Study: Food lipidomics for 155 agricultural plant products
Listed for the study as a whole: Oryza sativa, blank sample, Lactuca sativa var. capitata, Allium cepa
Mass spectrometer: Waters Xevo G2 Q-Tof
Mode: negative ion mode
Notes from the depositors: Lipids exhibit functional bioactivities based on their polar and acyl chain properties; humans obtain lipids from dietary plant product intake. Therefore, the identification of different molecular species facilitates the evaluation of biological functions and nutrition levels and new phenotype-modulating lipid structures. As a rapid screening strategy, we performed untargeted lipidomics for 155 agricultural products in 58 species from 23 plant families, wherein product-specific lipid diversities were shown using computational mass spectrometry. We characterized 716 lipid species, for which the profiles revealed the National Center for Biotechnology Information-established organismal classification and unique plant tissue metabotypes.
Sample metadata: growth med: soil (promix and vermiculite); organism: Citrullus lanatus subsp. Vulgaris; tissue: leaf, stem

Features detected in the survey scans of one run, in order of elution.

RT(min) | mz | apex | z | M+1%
0.05 | 339.914 | 2.3e2 | - | -
0.05 | 125.875 | 3.6e2 | - | -
0.06 | 210.950 | 3.9e2 | - | -
0.06 | 160.846 | 3.0e2 | - | -
0.06 | 322.718 | 2.0e2 | - | -
0.07 | 121.041 | 3.4e2 | - | -
0.07 | 137.009 | 2.1e2 | - | -
0.08 | 184.949 | 2.0e2 | - | -
0.09 | 187.859 | 3.6e2 | - | -
0.09 | 160.837 | 2.5e2 | - | -
0.09 | 206.973 | 3.2e2 | - | -
0.09 | 189.857 | 2.7e2 | - | -
0.10 | 303.927 | 4.4e2 | - | -
0.10 | 125.871 | 2.8e2 | - | -
0.10 | 303.942 | 3.1e2 | - | -
0.10 | 158.973 | 2.7e2 | - | -
0.11 | 341.051 | 3.2e2 | - | -
0.11 | 134.869 | 2.5e2 | - | -
0.11 | 123.057 | 2.5e2 | - | -
0.11 | 341.913 | 4.0e2 | - | -
0.11 | 243.898 | 3.5e2 | - | -
0.12 | 148.050 | 4.7e2 | - | -
0.12 | 144.883 | 2.6e2 | - | -
0.12 | 305.939 | 3.4e2 | - | -
0.13 | 339.914 | 4.9e2 | - | -
0.13 | 245.899 | 2.4e2 | - | -
0.13 | 401.921 | 1.9e2 | - | -
0.13 | 121.041 | 2.4e2 | - | -
0.13 | 210.953 | 2.3e2 | - | -
0.14 | 107.026 | 4.1e2 | - | -
0.14 | 168.885 | 2.4e2 | - | -
0.14 | 158.980 | 2.4e2 | - | -
0.14 | 259.816 | 2.3e2 | - | -
0.14 | 320.714 | 2.8e2 | - | -
0.15 | 257.819 | 4.5e2 | - | -
0.15 | 164.837 | 2.3e2 | - | -
0.16 | 255.822 | 5.4e2 | - | -
0.16 | 259.821 | 5.3e2 | - | -
0.16 | 220.841 | 3.2e2 | - | -
0.16 | 180.840 | 4.7e2 | - | -
0.16 | 189.856 | 2.9e2 | - | -
0.17 | 142.881 | 1.9e2 | - | -
0.18 | 100.932 | 3.9e2 | - | -
0.18 | 263.892 | 3.3e2 | - | -
0.18 | 137.009 | 3.3e2 | - | -
0.18 | 168.889 | 2.5e2 | - | -
0.19 | 205.841 | 3.5e2 | - | -
0.20 | 322.715 | 3.3e2 | - | -
0.20 | 141.865 | 3.2e2 | - | -
0.21 | 187.859 | 3.4e2 | - | -
0.21 | 210.950 | 3.3e2 | - | -
0.21 | 295.046 | 2.3e2 | - | -
0.21 | 150.067 | 2.0e2 | - | -
0.23 | 404.089 | 5.3e2 | - | -
0.23 | 426.065 | 3.3e2 | - | -
0.26 | 432.097 | 6.3e2 | - | -
0.26 | 115.004 | 4.1e2 | - | -
0.29 | 535.185 | 7.0e2 | - | -
0.33 | 640.186 | 6.9e2 | - | -
0.33 | 503.109 | 5.1e2 | - | -
0.36 | 192.996 | 5.2e2 | - | -
0.36 | 404.083 | 4.0e2 | - | -
0.36 | 107.022 | 2.6e2 | - | -
0.42 | 134.867 | 6.7e2 | - | -
0.42 | 180.926 | 6.6e2 | - | -
0.42 | 206.975 | 5.8e2 | - | -
0.42 | 132.867 | 4.4e2 | - | -
0.42 | 102.948 | 3.2e2 | - | -
0.43 | 322.718 | 2.6e2 | - | -
0.44 | 187.865 | 2.9e2 | - | -
0.44 | 178.977 | 3.4e2 | - | -
0.46 | 144.882 | 5.2e2 | - | -
0.46 | 503.118 | 4.3e2 | - | -
0.46 | 210.953 | 3.4e2 | - | -
0.46 | 145.935 | 3.3e2 | - | -
0.46 | 137.007 | 2.5e2 | - | -
0.47 | 467.950 | 5.5e2 | - | -
0.47 | 197.806 | 3.7e2 | - | -
0.47 | 654.073 | 2.1e2 | - | -
0.47 | 261.893 | 1.9e2 | - | -
0.48 | 578.191 | 6.7e2 | - | -
0.48 | 141.865 | 1.9e2 | - | -
0.48 | 261.888 | 3.8e2 | - | -
0.48 | 447.091 | 2.2e2 | - | -
0.49 | 263.892 | 2.3e2 | - | -
0.49 | 322.713 | 4.2e2 | - | -
0.49 | 579.173 | 3.7e2 | - | -
0.50 | 199.805 | 2.5e2 | - | -
0.51 | 501.923 | 2.2e2 | - | -
0.51 | 257.819 | 4.2e2 | - | -
0.51 | 343.094 | 2.0e2 | - | -
0.52 | 160.842 | 4.0e2 | - | -
0.52 | 180.922 | 2.2e2 | - | -
0.52 | 144.885 | 2.0e2 | - | -
0.52 | 255.826 | 5.6e2 | - | -
0.52 | 320.713 | 3.1e2 | - | -
0.53 | 206.974 | 4.8e2 | - | -
0.54 | 465.952 | 6.2e2 | - | -
0.54 | 122.037 | 2.7e2 | - | -
0.54 | 162.843 | 5.0e2 | - | -
0.54 | 137.011 | 3.9e2 | - | -
0.54 | 259.819 | 2.3e2 | - | -
0.55 | 187.860 | 2.2e2 | - | -
0.55 | 342.091 | 5.9e2 | - | -
0.56 | 142.880 | 2.2e2 | - | -
0.56 | 107.024 | 2.1e2 | - | -
0.57 | 195.813 | 5.1e2 | - | -
0.57 | 261.894 | 3.5e2 | - | -
0.57 | 195.810 | 5.6e2 | - | -
0.57 | 467.950 | 4.0e2 | - | -
0.57 | 178.975 | 3.8e2 | - | -
0.57 | 142.042 | 1.9e2 | - | -
0.57 | 299.864 | 3.2e2 | - | -
0.57 | 134.039 | 2.0e2 | - | -
0.58 | 109.044 | 5.0e2 | - | -
0.58 | 309.208 | 1.9e2 | - | -
0.58 | 179.035 | 3.0e2 | - | -
0.59 | 257.821 | 6.2e2 | - | -
0.59 | 320.722 | 2.8e2 | - | -
0.59 | 467.963 | 2.1e2 | - | -
0.60 | 465.950 | 5.8e2 | - | -
0.60 | 221.841 | 4.9e2 | - | -
0.60 | 160.842 | 3.4e2 | - | -
0.60 | 132.869 | 2.0e2 | - | -
0.60 | 210.951 | 3.4e2 | - | -
0.60 | 259.814 | 2.8e2 | - | -
0.60 | 134.862 | 1.9e2 | - | -
0.61 | 320.717 | 4.1e2 | - | -
0.61 | 261.891 | 3.3e2 | - | -
0.61 | 679.408 | 1.9e2 | - | -
0.61 | 142.883 | 2.2e2 | - | -
0.62 | 197.809 | 7.2e2 | - | -
0.62 | 465.957 | 4.6e2 | - | -
0.62 | 125.875 | 3.0e2 | - | -
0.62 | 137.008 | 4.1e2 | - | -
0.62 | 652.074 | 2.4e2 | - | -
0.62 | 259.817 | 2.1e2 | - | -
0.63 | 195.811 | 6.4e2 | - | -
0.63 | 148.051 | 2.7e2 | - | -
0.64 | 180.843 | 5.5e2 | - | -
0.64 | 210.951 | 4.7e2 | - | -
0.64 | 158.978 | 3.9e2 | - | -
0.64 | 144.923 | 2.2e2 | - | -
0.66 | 255.818 | 5.2e2 | - | -
0.66 | 119.026 | 2.3e2 | - | -
0.66 | 577.204 | 5.3e2 | - | -
0.66 | 199.808 | 3.0e2 | - | -
0.66 | 467.951 | 2.5e2 | - | -
0.66 | 106.040 | 2.4e2 | - | -
0.67 | 206.972 | 3.1e2 | - | -
0.68 | 187.863 | 2.0e2 | - | -
0.69 | 180.841 | 7.0e2 | - | -
0.69 | 577.193 | 4.4e2 | - | -
0.70 | 261.896 | 3.5e2 | - | -
0.70 | 465.952 | 2.8e2 | - | -
0.70 | 465.962 | 2.1e2 | - | -
0.71 | 121.043 | 2.4e2 | - | -
0.71 | 195.813 | 5.0e2 | - | -
0.72 | 162.841 | 2.9e2 | - | -
0.73 | 142.886 | 2.8e2 | - | -
0.73 | 115.921 | 4.0e2 | - | -
0.73 | 297.875 | 3.1e2 | - | -
0.73 | 299.000 | 2.9e2 | - | -
0.74 | 257.820 | 4.8e2 | - | -
0.74 | 199.803 | 4.5e2 | - | -
0.74 | 187.942 | 2.0e2 | - | -
0.74 | 107.025 | 1.9e2 | - | -
0.74 | 144.926 | 1.9e2 | - | -
0.75 | 320.721 | 4.1e2 | - | -
0.75 | 109.041 | 6.3e2 | - | -
0.75 | 318.720 | 2.5e2 | - | -
0.76 | 577.194 | 3.7e2 | 1 | 60
0.76 | 160.843 | 2.8e2 | - | -
0.76 | 339.922 | 3.2e2 | - | -
0.76 | 158.979 | 3.1e2 | - | -
0.76 | 342.091 | 2.4e2 | - | -
0.77 | 125.872 | 2.2e2 | - | -
0.77 | 146.971 | 1.9e2 | - | -
0.77 | 134.868 | 1.9e2 | - | -
0.77 | 255.822 | 4.2e2 | - | -
0.78 | 158.972 | 3.4e2 | - | -
0.78 | 299.870 | 2.2e2 | - | -
0.78 | 324.714 | 2.1e2 | - | -
0.78 | 107.025 | 2.2e2 | - | -
0.78 | 341.048 | 2.0e2 | - | -
0.79 | 342.093 | 2.4e2 | - | -
0.79 | 564.180 | 6.0e2 | - | -
0.79 | 210.950 | 4.5e2 | - | -
0.80 | 109.046 | 3.6e2 | - | -
0.80 | 577.189 | 2.4e2 | - | -
0.80 | 107.028 | 1.9e2 | - | -
0.80 | 257.818 | 4.5e2 | - | -
0.81 | 144.883 | 4.3e2 | - | -
0.81 | 137.010 | 2.9e2 | - | -
0.81 | 144.924 | 2.2e2 | - | -
0.81 | 160.846 | 2.0e2 | - | -
0.82 | 682.436 | 2.5e2 | - | -
0.83 | 142.878 | 2.6e2 | - | -
0.83 | 160.839 | 2.2e2 | - | -
0.83 | 207.840 | 2.2e2 | - | -
0.83 | 681.427 | 5.1e2 | - | -
0.83 | 130.044 | 1.9e2 | - | -
0.84 | 125.872 | 2.0e2 | - | -
0.84 | 199.806 | 3.6e2 | - | -
0.84 | 261.888 | 2.4e2 | - | -
0.85 | 465.963 | 2.4e2 | - | -
0.85 | 206.971 | 7.1e2 | - | -
0.85 | 320.716 | 4.1e2 | - | -
0.85 | 299.868 | 2.3e2 | - | -
0.85 | 162.844 | 2.3e2 | - | -
0.85 | 146.967 | 2.2e2 | - | -
0.86 | 263.891 | 3.1e2 | - | -
0.86 | 160.844 | 2.5e2 | - | -
0.86 | 259.812 | 2.0e2 | - | -
0.87 | 199.810 | 3.8e2 | - | -
0.87 | 210.949 | 4.8e2 | - | -
0.89 | 178.977 | 2.1e2 | - | -
0.89 | 261.891 | 4.1e2 | - | -
0.90 | 130.043 | 2.4e2 | - | -
0.90 | 180.844 | 5.1e2 | - | -
0.90 | 243.895 | 4.4e2 | - | -
0.91 | 255.827 | 5.0e2 | - | -
0.91 | 101.934 | 2.1e2 | - | -
0.92 | 160.842 | 3.9e2 | - | -
0.92 | 295.045 | 1.9e2 | - | -
0.92 | 144.878 | 2.5e2 | - | -
0.92 | 324.716 | 2.0e2 | - | -
0.92 | 124.056 | 2.0e2 | - | -
0.93 | 178.978 | 3.0e2 | - | -
0.93 | 320.718 | 3.1e2 | - | -
0.93 | 158.976 | 3.0e2 | - | -
0.93 | 303.942 | 2.5e2 | - | -
0.94 | 142.887 | 1.9e2 | - | -
0.95 | 199.806 | 4.2e2 | - | -
0.95 | 339.922 | 2.4e2 | - | -
0.95 | 125.870 | 2.3e2 | - | -
0.95 | 195.812 | 7.0e2 | - | -
0.95 | 255.822 | 5.9e2 | - | -
0.95 | 136.054 | 1.9e2 | - | -
0.96 | 137.008 | 2.8e2 | - | -
0.96 | 189.861 | 1.9e2 | - | -
0.96 | 206.972 | 3.9e2 | - | -
0.97 | 125.874 | 2.6e2 | - | -
0.97 | 107.019 | 2.2e2 | - | -
0.97 | 303.935 | 2.7e2 | - | -
0.97 | 261.888 | 2.4e2 | - | -
0.98 | 563.181 | 7.0e2 | - | -
0.98 | 253.002 | 2.0e2 | - | -
0.98 | 187.863 | 2.0e2 | - | -
0.99 | 162.843 | 2.1e2 | - | -
0.99 | 320.720 | 3.5e2 | - | -
1.00 | 564.184 | 3.6e2 | - | -
1.00 | 144.883 | 2.6e2 | - | -
1.00 | 107.021 | 2.2e2 | - | -
1.01 | 305.939 | 3.0e2 | - | -
1.01 | 297.866 | 2.4e2 | - | -
1.01 | 299.869 | 3.2e2 | - | -
1.01 | 207.837 | 2.3e2 | - | -
1.02 | 162.838 | 3.4e2 | - | -
1.02 | 341.050 | 3.0e2 | - | -
1.02 | 223.833 | 3.5e2 | - | -
1.03 | 261.890 | 5.4e2 | - | -
1.03 | 257.823 | 4.8e2 | - | -
1.03 | 210.950 | 2.9e2 | - | -
1.04 | 178.975 | 5.2e2 | - | -
1.04 | 661.389 | 2.9e2 | - | -
1.05 | 182.836 | 2.4e2 | - | -
1.06 | 341.924 | 1.9e2 | - | -
1.07 | 564.178 | 3.0e2 | - | -
1.07 | 195.811 | 6.4e2 | - | -
1.07 | 255.827 | 4.8e2 | - | -
1.07 | 160.837 | 2.8e2 | - | -
1.07 | 107.023 | 2.6e2 | - | -
1.07 | 577.197 | 1.9e2 | - | -
1.08 | 187.864 | 2.9e2 | - | -
1.08 | 261.897 | 3.4e2 | - | -
1.08 | 199.808 | 2.9e2 | - | -
1.08 | 134.037 | 2.1e2 | - | -
1.09 | 322.718 | 4.0e2 | - | -
1.09 | 259.819 | 3.4e2 | - | -
1.09 | 148.049 | 2.2e2 | - | -
1.09 | 299.867 | 2.2e2 | - | -
1.10 | 141.867 | 2.1e2 | - | -
1.10 | 223.840 | 2.7e2 | - | -
1.10 | 142.880 | 2.5e2 | - | -
1.10 | 180.840 | 7.1e2 | - | -
1.10 | 324.715 | 3.2e2 | - | -
1.10 | 125.874 | 2.0e2 | - | -
1.11 | 134.897 | 3.5e2 | - | -
1.11 | 144.922 | 2.6e2 | - | -
1.11 | 178.975 | 2.1e2 | - | -
1.12 | 669.460 | 3.8e2 | - | -
1.12 | 222.838 | 2.1e2 | - | -
1.12 | 563.176 | 5.3e2 | - | -
1.12 | 322.712 | 5.1e2 | - | -
1.12 | 263.890 | 3.6e2 | - | -
1.12 | 210.951 | 2.6e2 | - | -
1.12 | 122.031 | 2.2e2 | - | -
1.12 | 243.898 | 2.8e2 | - | -
1.12 | 162.843 | 1.9e2 | - | -
1.13 | 144.883 | 3.4e2 | - | -
1.13 | 199.807 | 3.8e2 | - | -
1.13 | 120.056 | 2.4e2 | - | -
1.14 | 137.013 | 2.9e2 | - | -
1.14 | 320.718 | 5.0e2 | - | -
1.15 | 116.926 | 2.5e2 | - | -
1.15 | 142.883 | 2.5e2 | - | -
1.15 | 130.042 | 2.4e2 | - | -
1.15 | 125.871 | 2.5e2 | - | -
1.15 | 257.821 | 6.5e2 | - | -
1.16 | 341.089 | 6.4e2 | - | -
1.16 | 101.940 | 2.1e2 | - | -
1.17 | 160.843 | 3.1e2 | - | -
1.17 | 305.941 | 2.5e2 | - | -
1.17 | 206.974 | 2.3e2 | - | -
1.17 | 563.184 | 5.4e2 | - | -
1.17 | 134.035 | 2.4e2 | - | -
1.17 | 693.451 | 2.3e2 | - | -
1.17 | 309.175 | 1.9e2 | - | -
1.17 | 277.185 | 3.8e2 | - | -
1.18 | 180.835 | 5.1e2 | - | -
1.18 | 320.714 | 3.9e2 | - | -
1.18 | 297.868 | 2.8e2 | - | -
1.18 | 341.918 | 2.2e2 | - | -
1.19 | 199.808 | 3.0e2 | - | -
1.19 | 106.041 | 2.9e2 | - | -
1.19 | 160.845 | 2.7e2 | - | -
1.19 | 243.899 | 3.0e2 | - | -
1.20 | 144.925 | 3.9e2 | - | -
1.20 | 125.873 | 2.5e2 | - | -
1.20 | 303.942 | 2.3e2 | - | -
1.21 | 137.010 | 2.3e2 | - | -
1.21 | 210.949 | 1.9e2 | - | -
1.22 | 107.027 | 4.8e2 | - | -
1.22 | 324.709 | 2.3e2 | - | -
1.23 | 303.938 | 2.7e2 | - | -
1.23 | 101.932 | 1.9e2 | - | -
1.23 | 299.865 | 2.6e2 | - | -
1.23 | 106.044 | 2.4e2 | - | -
1.23 | 299.860 | 3.0e2 | - | -
1.23 | 158.973 | 2.4e2 | - | -
1.23 | 577.199 | 2.0e2 | - | -
1.24 | 137.006 | 2.4e2 | - | -
1.25 | 158.976 | 4.8e2 | - | -
1.25 | 119.022 | 1.9e2 | - | -
1.25 | 144.925 | 2.2e2 | - | -
1.25 | 162.841 | 3.3e2 | - | -
1.25 | 223.841 | 2.7e2 | - | -
1.26 | 563.180 | 5.0e2 | - | -
1.26 | 722.379 | 2.0e2 | - | -
1.26 | 322.716 | 4.1e2 | - | -
1.26 | 189.860 | 2.0e2 | - | -
1.27 | 341.086 | 5.3e2 | - | -
1.27 | 255.825 | 4.8e2 | - | -
1.27 | 311.167 | 4.3e2 | - | -
1.27 | 137.012 | 2.6e2 | - | -
1.27 | 125.035 | 2.3e2 | - | -
1.27 | 100.935 | 6.9e2 | - | -
1.27 | 341.090 | 4.4e2 | - | -
1.27 | 721.371 | 2.8e2 | - | -
1.27 | 107.027 | 1.9e2 | - | -
1.28 | 187.864 | 2.7e2 | - | -
1.28 | 297.867 | 4.1e2 | - | -
1.28 | 134.034 | 3.8e2 | - | -
1.28 | 106.041 | 3.3e2 | - | -
1.28 | 324.709 | 2.0e2 | - | -
1.29 | 206.979 | 1.9e2 | - | -
1.30 | 263.886 | 5.2e2 | - | -
1.31 | 261.893 | 3.4e2 | - | -
1.31 | 130.039 | 3.0e2 | - | -
1.31 | 255.822 | 6.0e2 | - | -
1.31 | 311.172 | 5.7e2 | - | -
1.32 | 243.899 | 3.5e2 | - | -
1.32 | 320.718 | 2.5e2 | - | -
1.32 | 322.718 | 2.4e2 | - | -
1.32 | 311.158 | 2.0e2 | - | -
1.32 | 562.309 | 4.2e2 | - | -
1.33 | 144.921 | 4.0e2 | - | -
1.33 | 160.845 | 3.4e2 | - | -
1.33 | 474.270 | 4.1e2 | - | -
1.33 | 341.914 | 2.1e2 | - | -
1.34 | 339.921 | 3.0e2 | - | -
1.34 | 223.840 | 2.3e2 | - | -
1.34 | 259.816 | 2.6e2 | - | -
1.34 | 341.086 | 4.4e2 | - | -
1.34 | 142.884 | 3.0e2 | - | -
1.34 | 157.052 | 2.6e2 | - | -
1.34 | 101.935 | 2.3e2 | - | -
1.35 | 263.890 | 3.2e2 | - | -
1.35 | 669.461 | 3.0e2 | - | -
1.35 | 106.042 | 2.3e2 | - | -
1.35 | 303.940 | 2.0e2 | - | -
1.35 | 144.881 | 2.9e2 | - | -
1.37 | 199.808 | 4.6e2 | - | -
1.37 | 107.026 | 2.1e2 | - | -
1.39 | 125.873 | 2.4e2 | - | -
1.39 | 721.364 | 2.2e2 | - | -
1.39 | 144.875 | 1.9e2 | - | -
1.39 | 106.040 | 3.8e2 | - | -
1.39 | 243.896 | 2.4e2 | - | -
